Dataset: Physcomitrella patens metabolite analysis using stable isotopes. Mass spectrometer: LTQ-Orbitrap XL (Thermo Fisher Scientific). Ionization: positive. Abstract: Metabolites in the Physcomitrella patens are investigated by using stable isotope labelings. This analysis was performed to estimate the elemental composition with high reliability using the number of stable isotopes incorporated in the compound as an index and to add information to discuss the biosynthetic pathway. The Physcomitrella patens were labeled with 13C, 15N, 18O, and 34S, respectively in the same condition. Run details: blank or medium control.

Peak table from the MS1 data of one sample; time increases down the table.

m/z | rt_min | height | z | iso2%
457.292 | 56.11 | 1.0e4 | - | -
657.497 | 56.11 | 1.0e4 | - | -
543.473 | 56.11 | 1.0e4 | - | -
574.468 | 56.11 | 9.7e3 | - | -
457.329 | 56.15 | 2.6e4 | - | -
392.337 | 56.15 | 2.2e4 | - | -
518.368 | 56.15 | 1.5e4 | - | -
523.324 | 56.15 | 1.5e4 | - | -
435.347 | 56.15 | 1.3e4 | - | -
504.353 | 56.15 | 7.4e3 | - | -
480.404 | 56.19 | 2.2e4 | - | -
504.321 | 56.19 | 1.6e4 | - | -
373.098 | 56.19 | 7.2e3 | - | -
557.489 | 56.23 | 2.8e4 | 1 | -
512.431 | 56.23 | 2.6e4 | - | -
534.413 | 56.23 | 1.5e4 | - | -
550.431 | 56.23 | 1.1e4 | - | -
737.480 | 56.23 | 1.1e4 | - | -
600.468 | 56.23 | 9.3e3 | - | -
466.374 | 56.23 | 8.8e3 | - | -
596.437 | 56.23 | 8.2e3 | - | -
835.561 | 56.23 | 7.5e3 | - | -
564.410 | 56.23 | 6.2e3 | - | -
504.389 | 56.27 | 2.9e4 | - | -
391.342 | 56.27 | 2.6e4 | - | -
806.526 | 56.27 | 2.4e4 | 1 | -
436.340 | 56.27 | 2.0e4 | - | -
811.481 | 56.27 | 1.5e4 | - | -
488.395 | 56.27 | 1.2e4 | - | -
592.405 | 56.27 | 1.1e4 | - | -
578.462 | 56.27 | 9.2e3 | - | -
584.488 | 56.27 | 8.3e3 | - | -
818.562 | 56.27 | 8.1e3 | - | -
674.520 | 56.27 | 7.8e3 | - | -
472.400 | 56.27 | 7.2e3 | - | -
610.343 | 56.27 | 7.1e3 | - | -
651.407 | 56.32 | 3.4e4 | 1 | -
670.510 | 56.32 | 2.8e4 | 1 | -
459.416 | 56.32 | 2.8e4 | - | -
413.324 | 56.32 | 2.7e4 | - | -
